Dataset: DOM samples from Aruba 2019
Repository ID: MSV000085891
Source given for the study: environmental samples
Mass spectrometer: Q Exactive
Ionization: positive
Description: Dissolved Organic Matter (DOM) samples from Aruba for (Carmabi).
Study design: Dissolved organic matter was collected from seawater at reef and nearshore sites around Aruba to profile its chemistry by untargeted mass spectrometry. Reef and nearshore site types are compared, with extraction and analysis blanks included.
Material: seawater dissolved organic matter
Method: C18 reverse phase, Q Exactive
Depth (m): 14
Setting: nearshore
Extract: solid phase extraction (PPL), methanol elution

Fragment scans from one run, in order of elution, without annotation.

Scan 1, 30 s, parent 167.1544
84.9602;10000|102.9706;2542|120.9810;1748|125.0710;347|125.9863;316|139.1228;230|143.9969;592|167.1542;7617

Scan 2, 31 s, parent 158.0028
78.9976;2197|97.0080;5894|106.9922;9253|115.9642;220|125.0026;10000|158.0027;312

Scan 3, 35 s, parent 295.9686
80.9484;10000|82.9454;3765|88.9439;348|96.9219;861|112.8959;975|120.0034;3669|124.8972;508|126.8956;852|180.0243;525|259.9370;410

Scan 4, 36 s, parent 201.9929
78.9977;2433|80.9485;583|97.0080;9658|101.9504;471|102.0133;610|114.0556;266|114.9566;5806|118.8807;710|119.9608;319|120.0238;3667
128.9594;356|130.0080;10000|132.9669;2783|133.0350;247|137.9706;515|148.0185;7881|150.9799;480|160.9872;277|161.0294;519|168.9929;350
178.9600;3191|184.0591;265|196.9703;401

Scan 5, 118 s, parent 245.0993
81.0705;155|83.0497;199|84.0449;143|84.0815;178|85.0289;165|86.0971;212|95.0493;147|97.0654;201|100.0760;352|100.1127;284
109.0653;157|110.0602;186|111.0447;244|119.0858;190|125.0601;201|128.0710;165|137.0606;148|139.0396;148|140.1076;145|142.0496;362
149.0602;147|163.0755;155|167.0702;156|181.0856;162|191.0710;136|227.0847;174|227.1395;139|245.0997;10000

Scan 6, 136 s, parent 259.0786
84.0814;286|86.0969;551|93.0703;328|95.0858;311|99.0268;352|107.0858;283|109.0652;444|111.0444;307|114.0915;511|116.0706;398
121.0650;460|125.0599;440|135.0805;413|149.0600;369|153.0549;304|167.0704;407|177.0543;385|177.0908;431|181.0857;398|195.0652;416
201.0732;298|213.0735;289|214.1443;316|223.0963;493|231.1127;372|241.1264;626|242.1038;420|259.0787;10000

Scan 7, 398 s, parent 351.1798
93.0705;1499|95.0496;1338|95.0860;1700|105.0700;1338|109.0652;1697|109.1014;1346|119.0857;1614|121.1014;1791|123.0807;2013|133.1010;1520
135.0806;1779|145.1013;1508|153.0909;1799|157.1013;1962|159.1168;1576|171.1171;1677|187.1119;1329|227.1438;1476|269.1542;1337|273.1487;1667
287.1645;2629|305.1755;1333|315.1592;2305|315.1963;1803|333.1329;1349|333.1699;4033|333.2064;2448|351.1786;10000

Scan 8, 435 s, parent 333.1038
81.0704;674|93.0703;782|95.0860;642|105.0706;620|107.0860;727|109.0652;573|109.1016;576|119.0856;741|121.1017;758|123.0807;519
131.0856;599|133.1011;839|145.1013;674|157.1014;660|159.1164;576|161.0957;603|171.1169;612|185.1322;507|213.1276;503|230.0455;1075
241.1583;520|269.1531;699|273.1479;488|287.1635;760|297.1843;641|315.1582;1080|315.1949;1027|333.1032;10000

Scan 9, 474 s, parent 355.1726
81.0704;6806|91.0546;5804|93.0705;8745|95.0863;9459|97.0653;5638|105.0702;8104|107.0859;9092|109.0653;7837|109.1017;8885|111.0809;5738
119.0859;6575|121.1015;9579|123.0810;10000|133.1016;7016|135.1171;5427|139.0754;5768|141.0911;5033|145.1014;5704|147.1167;6649|149.0964;6459
151.1117;5404|157.1012;4866|159.1171;5504|177.1278;5784|181.1224;4907|320.1584;5224|320.1941;7156|337.1786;9573

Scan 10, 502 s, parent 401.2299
79.0550;175|81.0708;281|85.0657;182|93.0706;236|95.0498;235|95.0865;367|105.0705;197|107.0865;255|109.0652;186|109.1018;299
111.0810;220|119.0864;202|121.1019;296|123.0811;237|123.1175;156|133.1015;281|145.1017;301|147.1169;207|149.0972;214|151.0764;195
161.0965;160|163.1128;176|171.1181;264|175.1137;170|225.1301;148|288.8363;162|383.2234;356|401.2335;10000

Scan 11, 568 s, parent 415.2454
81.0705;6224|83.0861;4231|93.0705;5759|95.0860;8224|101.0603;4573|107.0861;7413|109.0653;4161|109.1016;9636|111.0441;10000|113.0601;4465
119.0860;6752|121.1012;5934|123.1173;4049|129.0548;9357|131.0858;4843|133.1014;5993|135.1172;5497|145.1016;7294|147.0657;5762|149.0964;4406
151.1123;4091|157.1016;4818|159.1172;6769|199.0732;6339|201.1124;4916|334.2449;4636|362.2417;6070|397.2395;5958

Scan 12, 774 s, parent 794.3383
91.0548;1114|95.0496;464|152.0620;3218|153.0698;6924|165.0698;811|167.0855;1746|254.9629;407|268.9784;2759|270.9576;712|270.9939;415
286.9891;461|288.9683;1161|345.0092;3728|346.9882;1152|363.0200;1531|364.9992;384|369.0453;683|387.0553;1185|403.0292;439|405.0096;4717
411.0927;457|421.0408;10000|423.0198;6094|439.0509;1763|441.0309;2932|457.0641;632|463.0879;6294|515.0859;428
